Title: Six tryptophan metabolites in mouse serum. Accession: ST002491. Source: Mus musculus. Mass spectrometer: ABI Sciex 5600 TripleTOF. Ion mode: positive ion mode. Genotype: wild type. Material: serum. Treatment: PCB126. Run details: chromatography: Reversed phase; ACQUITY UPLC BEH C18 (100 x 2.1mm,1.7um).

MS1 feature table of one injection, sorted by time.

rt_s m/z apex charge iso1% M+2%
333 145.9543 1.0e2 - - -
335 289.1393 1.6e3 - - -
335 188.0741 1.1e3 - - -
335 299.0454 9.8e2 - - -
335 249.0711 3.7e2 - - -
335 315.1418 2.4e2 - - -
337 319.1727 6.6e2 - - -
337 403.2297 1.6e2 - - -
337 476.2904 1.2e2 - - -
337 289.2009 1.2e2 - - -
337 548.3484 1.1e2 - - -
337 619.3684 1.0e2 - - -
337 73.9444 1.0e2 - - -
340 432.1021 1.7e3 - - -
340 183.1016 8.6e2 - - -
340 425.1539 6.0e2 - - -
340 563.3758 4.2e2 - - -
340 201.1116 3.6e2 - - -
340 368.2691 2.8e2 - - -
340 366.2490 2.4e2 - - -
340 575.3393 2.2e2 - - -
340 500.3779 2.1e2 - - -
340 586.4172 2.1e2 - - -
340 373.1817 2.0e2 - - -
340 214.1134 1.5e2 - - -
340 235.0940 1.4e2 - - -
340 110.9598 1.4e2 - - -
340 137.9632 9.5e1 - - -
342 279.1790 4.5e2 - - -
342 374.2222 4.4e2 - - -
342 329.1579 3.8e2 - - -
342 487.2868 3.4e2 - - -
342 527.0493 3.4e2 - - -
342 600.4368 3.3e2 - - -
342 553.3572 3.2e2 - - -
342 393.2972 2.7e2 - - -
342 184.9860 2.3e2 - - -
342 213.0761 2.3e2 - - -
342 184.0597 2.1e2 - - -
342 495.3143 2.0e2 - - -
342 60.0443 2.0e2 - - -
342 82.0127 1.9e2 - - -
342 506.3361 1.7e2 - - -
342 498.3597 1.6e2 - - -
342 165.0909 1.5e2 - - -
342 172.9561 1.1e2 - - -
345 194.0807 1.9e3 - - -
345 393.2100 1.5e3 - - -
345 383.1448 3.2e2 - - -
345 59.0485 8.8e1 - - -
347 261.1266 3.2e2 - - -
347 346.1963 3.1e2 - - -
347 138.9739 1.4e2 - - -
349 283.1151 5.9e2 - - -
349 416.2291 5.8e2 - - -
349 350.1017 3.6e2 - - -
349 445.2401 1.5e2 - - -
352 459.1794 1.5e3 - - -
352 271.1161 1.4e3 - - -
352 223.0939 2.9e2 - - -
352 341.1581 2.7e2 - - -
352 402.2198 1.8e2 - - -
352 263.1520 1.7e2 - - -
352 80.0497 1.3e2 - - -
354 341.1209 2.0e2 - - -
354 279.0932 2.0e2 - - -
354 98.9837 1.4e2 - - -
354 207.1002 1.4e2 - - -
354 149.0231 1.3e2 - - -
354 182.9846 1.3e2 - - -
354 108.0802 1.2e2 - - -
356 289.1618 8.1e2 - - -
356 209.1163 1.6e2 - - -
356 301.1328 1.5e2 - - -
356 255.0591 1.2e2 - - -
356 234.0973 9.5e1 - - -
359 316.0607 1.1e3 - - -
361 564.5528 1.5e3 3 117 -
361 763.3320 8.9e2 - - -
361 573.5479 5.3e2 - - -
364 175.0725 1.5e3 - - -
364 153.0905 1.3e3 - - -
364 468.3226 5.7e2 - - -
364 583.4018 5.3e2 - - -
364 517.2954 4.0e2 - - -
364 448.2938 3.8e2 - - -
364 332.2134 3.4e2 - - -
364 490.3068 3.1e2 - - -
364 528.3759 3.0e2 - - -
364 300.1503 2.6e2 - - -
364 611.4012 2.3e2 - - -
364 556.3695 1.7e2 - - -
366 257.1363 1.3e3 - - -
366 432.2780 1.1e3 - - -
366 499.2899 7.5e2 - - -
366 351.2373 7.2e2 - - -
366 484.3500 4.5e2 - - -
366 71.9289 3.7e2 - - -
366 142.9621 2.2e2 - - -
366 385.2205 2.2e2 - - -
366 69.0110 1.8e2 - - -
366 213.0734 1.6e2 - - -
368 225.1102 8.9e2 - - -
368 167.1065 4.2e2 - - -
368 357.1538 2.1e2 - - -
373 431.0960 1.3e3 - - -
373 331.1372 7.5e2 - - -
373 214.1139 2.6e2 - - -
373 481.3041 1.7e2 - - -
373 203.0537 1.6e2 - - -
373 149.0231 1.4e2 - - -
375 467.3213 6.5e2 - - -
375 707.4117 6.2e2 - - -
375 72.9368 3.5e2 - - -
375 308.0848 3.4e2 - - -
375 548.3485 3.2e2 - - -
375 216.1259 3.1e2 - - -
375 387.1997 3.0e2 - - -
375 657.4775 2.8e2 - - -
375 369.1947 2.8e2 - - -
375 347.2428 2.7e2 - - -
375 163.0764 2.6e2 - - -
375 294.1967 2.5e2 - - -
375 344.1795 2.4e2 - - -
375 476.2889 2.1e2 - - -
375 155.0674 2.1e2 - - -
375 597.3857 1.5e2 - - -
375 59.0492 1.2e2 - - -
375 123.9653 1.1e2 - - -
378 169.0856 6.4e2 - - -
378 259.1514 6.2e2 - - -
378 239.0896 6.2e2 - - -
378 605.3878 3.6e2 - - -
378 181.0838 3.4e2 - - -
378 655.4265 2.6e2 - - -
378 372.1037 2.5e2 - - -
378 385.2172 2.4e2 - - -
378 305.1547 2.3e2 - - -
378 575.3392 2.1e2 - - -
378 193.0832 2.0e2 - - -
378 115.0752 2.0e2 - - -
378 295.1531 1.9e2 - - -
378 347.1670 1.9e2 - - -
378 116.0707 1.9e2 - - -
378 307.5856 1.5e2 - - -
378 161.0960 1.5e2 - - -
378 56.9647 1.2e2 - - -
380 341.1201 9.7e2 1 30 -
380 319.1388 8.2e2 - - -
380 395.1632 5.7e2 - - -
380 360.2090 4.4e2 - - -
380 329.1577 4.3e2 - - -
380 459.2566 4.2e2 - - -
380 392.2881 3.4e2 - - -
380 542.3940 2.8e2 - - -
380 83.9400 1.3e2 - - -
383 481.2624 1.2e3 - - -
383 256.1251 1.5e2 - - -
385 207.0999 2.2e2 - - -
385 251.1269 1.8e2 - - -
385 358.1950 1.8e2 - - -
385 171.9930 1.5e2 - - -
387 211.1439 1.1e3 - - -
387 610.3563 9.6e2 - - -
387 641.4464 4.9e2 - - -
387 371.1335 4.2e2 - - -
387 570.3867 3.9e2 - - -
387 818.4796 3.1e2 - - -
387 561.3625 2.9e2 - - -
387 517.3028 2.8e2 - - -
387 194.1173 2.7e2 - - -
387 300.1504 2.5e2 - - -
387 55.0104 2.3e2 - - -
387 61.0073 1.6e2 - - -
387 184.0572 1.6e2 - - -
387 223.1320 1.4e2 - - -
390 317.1202 3.2e2 - - -
390 185.1156 2.3e2 - - -
390 301.0734 1.6e2 - - -
392 223.0952 1.5e3 - - -
392 205.0970 1.0e3 - - -
392 313.0615 9.6e2 - - -
392 188.0706 8.6e2 - - -
392 178.0862 5.2e2 - - -
392 234.0964 5.0e2 - - -
392 273.0426 5.0e2 - - -
392 159.0921 4.4e2 - - -
392 165.0898 2.0e2 - - -
392 155.1075 1.3e2 - - -
392 221.0794 1.1e2 - - -
394 208.0968 1.4e3 - - -
394 239.1266 7.5e2 - - -
394 223.0941 6.5e2 - - -
394 231.0784 6.4e2 - - -
394 226.1050 5.5e2 - - -
394 125.0957 5.3e2 - - -
394 204.1225 4.6e2 - - -
394 181.1226 4.0e2 - - -
394 528.3738 2.1e2 - - -
397 316.2120 6.6e2 - - -
397 533.3256 6.2e2 - - -
397 169.0860 2.7e2 - - -
397 445.2416 2.6e2 - - -
397 539.3441 2.4e2 - - -
397 324.2391 2.4e2 - - -
397 929.5461 2.2e2 - - -
397 231.1601 1.9e2 - - -
397 289.2031 1.6e2 - - -
397 90.5065 1.4e2 - - -
399 377.2146 5.9e2 - - -
399 563.3765 4.9e2 - - -
399 226.1439 4.8e2 - - -
399 313.9035 4.6e2 - - -
399 327.0781 3.8e2 - - -
399 330.1958 3.6e2 - - -
399 382.2793 3.1e2 - - -
399 184.9861 3.1e2 - - -
399 154.9678 2.7e2 - - -
399 722.4313 2.4e2 - - -
399 275.1630 2.2e2 - - -
399 213.0744 1.9e2 - - -
399 249.1117 1.9e2 - - -
399 102.0907 1.8e2 - - -
399 110.9599 1.5e2 - - -
399 183.0632 1.5e2 - - -
399 109.1008 1.4e2 - - -
399 108.9612 1.0e2 - - -
402 55.0079 2.8e2 - - -
402 721.4274 2.7e2 - - -
402 236.1660 2.3e2 - - -
402 244.1253 1.5e2 - - -
402 345.1875 1.3e2 - - -
409 352.2360 2.6e2 - - -
411 327.1788 6.0e2 - - -
411 186.9560 5.8e2 - - -
411 303.1782 5.7e2 - - -
411 239.0897 5.1e2 - - -
411 484.3540 4.8e2 - - -
411 628.4323 4.6e2 - - -
411 341.0952 2.9e2 - - -
411 448.3009 2.8e2 - - -
411 832.4970 2.8e2 - - -
411 473.2700 2.5e2 - - -
411 423.2975 2.5e2 - - -
411 195.9125 2.5e2 - - -
411 437.2764 2.3e2 - - -
411 418.2510 2.2e2 - - -
411 261.1310 2.2e2 - - -
411 649.4134 1.9e2 - - -
411 503.2824 1.6e2 - - -
411 100.9571 1.5e2 - - -
411 371.3172 1.4e2 - - -
411 77.9983 1.4e2 - - -
411 98.9836 1.3e2 - - -
414 263.0877 1.6e3 - - -
414 257.0716 9.5e2 - - -
414 272.0352 6.2e2 - - -
414 627.4309 3.3e2 - - -
414 633.3823 3.0e2 - - -
414 483.2783 2.8e2 - - -
414 443.2646 2.8e2 - - -
414 388.2423 2.5e2 - - -
414 325.1634 2.1e2 - - -
414 195.0632 1.8e2 - - -
414 79.0210 1.3e2 - - -
414 303.1401 1.3e2 - - -
416 335.0229 9.6e2 - - -
416 208.0974 8.2e2 - - -
416 570.3893 5.8e2 - - -
416 368.2706 3.1e2 - - -
416 387.2005 2.9e2 - - -
416 115.9633 2.6e2 - - -
416 587.8392 2.4e2 - - -
416 412.2907 2.1e2 - - -
416 297.1314 2.0e2 - - -
416 532.3069 2.0e2 - - -
416 402.2192 2.0e2 - - -
416 53.8442 1.8e2 - - -
416 481.2988 1.5e2 - - -
418 153.0908 3.2e2 - - -
418 310.2294 2.4e2 - - -
418 256.1252 2.2e2 - - -
421 259.1547 1.6e3 - - -
421 421.2420 4.8e2 - - -
421 173.0800 4.1e2 - - -
421 347.2064 3.9e2 - - -
421 698.4112 3.6e2 2 60 -
421 241.1432 3.2e2 - - -
421 449.1082 2.5e2 - - -
421 258.8866 2.1e2 - - -
423 223.0947 1.2e3 - - -
423 109.1009 7.1e2 - - -
423 155.1062 6.4e2 - - -
423 137.0962 5.1e2 - - -
423 357.1526 4.6e2 - - -
423 512.3478 4.5e2 - - -
423 209.0800 4.4e2 - - -
423 256.0801 3.5e2 - - -
423 345.1909 3.5e2 - - -
423 575.3439 3.5e2 - - -
423 156.9660 3.5e2 - - -
423 754.4453 3.5e2 - - -
423 642.8728 3.2e2 - - -
423 151.0756 3.0e2 - - -
423 67.0215 2.9e2 - - -
423 337.0383 2.5e2 - - -
423 110.9607 1.9e2 - - -
423 102.0913 1.7e2 - - -
423 83.9404 1.7e2 - - -
423 388.2385 1.6e2 - - -
423 193.0847 1.6e2 - - -
423 123.0804 1.4e2 - - -
423 205.0856 1.3e2 - - -
425 303.1686 2.5e2 - - -
425 141.0910 1.1e2 - - -
428 329.1590 3.3e2 - - -
428 239.1275 1.4e2 - - -
430 597.3862 1.6e2 - - -
430 119.0859 1.4e2 - - -
430 245.1005 1.3e2 - - -
430 291.1205 1.3e2 - - -
430 91.0136 1.1e2 - - -
430 84.9947 1.0e2 - - -
430 382.2462 8.9e1 - - -
433 425.3113 7.7e2 - - -
433 821.8753 6.5e2 - - -
433 267.1198 4.8e2 - - -
433 468.3200 4.3e2 - - -
433 227.1285 3.3e2 - - -
433 538.8114 3.1e2 - - -
433 315.1426 2.9e2 - - -
433 384.2966 2.8e2 - - -
433 249.1841 2.4e2 - - -
433 108.0807 2.4e2 - - -
433 373.1835 2.3e2 - - -
433 561.3242 2.2e2 - - -
433 171.9926 2.2e2 - - -
433 56.9648 2.1e2 - - -
433 140.9949 1.5e2 - - -
433 59.0491 1.4e2 - - -
433 261.1320 1.3e2 - - -
433 809.4813 1.1e2 - - -
433 172.9559 1.1e2 - - -
435 131.0490 1.8e3 - - -
435 809.9795 6.3e2 - - -
435 594.3480 3.1e2 - - -
435 369.1930 3.0e2 - - -
435 184.0589 2.8e2 - - -
435 403.2307 2.8e2 - - -
435 753.9418 2.6e2 - - -
435 237.1509 2.3e2 - - -
435 509.3331 2.3e2 - - -
435 275.1647 2.2e2 - - -
435 358.1983 2.1e2 - - -
435 548.3459 2.1e2 - - -
435 149.0224 2.0e2 - - -
435 138.9741 1.8e2 - - -
435 124.0863 1.8e2 - - -
435 161.0960 1.6e2 - - -
435 586.4131 1.5e2 - - -
435 131.9676 1.5e2 - - -
435 347.2437 1.4e2 - - -
435 181.0846 1.4e2 - - -
435 82.0141 1.3e2 - - -
437 56.0498 7.4e1 - - -
440 177.0901 2.3e2 - - -
442 287.1460 3.1e2 - - -
444 251.1868 8.4e2 - - -
444 547.3469 7.8e2 - - -
444 391.2310 5.3e2 - - -
444 293.1967 5.0e2 - - -
444 412.2887 4.4e2 - - -
444 526.3638 4.2e2 - - -
444 542.3932 3.8e2 - - -
444 705.4150 3.2e2 2 58 -
444 338.2207 3.2e2 - - -
444 611.3995 3.1e2 - - -
444 83.9966 3.0e2 - - -
444 448.2973 3.0e2 - - -
444 330.1973 2.8e2 - - -
444 649.8845 2.8e2 2 59 -
444 241.8841 2.4e2 - - -
444 385.2214 2.4e2 - - -
444 128.9698 2.0e2 - - -
444 137.9635 1.9e2 - - -
444 313.1405 1.8e2 - - -
444 257.0991 1.7e2 - - -
444 299.1825 1.7e2 - - -
444 201.0734 1.6e2 - - -
447 301.1200 2.6e2 - - -
449 321.1321 1.1e3 - - -
452 288.0551 1.5e3 - - -
452 243.0313 1.4e3 - - -
452 252.1087 8.3e2 - - -
452 281.0556 7.6e2 - - -
452 255.0587 7.5e2 - - -
452 139.0061 7.0e2 - - -
452 164.0548 6.4e2 - - -
452 223.0951 5.9e2 - - -
452 282.0606 4.8e2 - - -
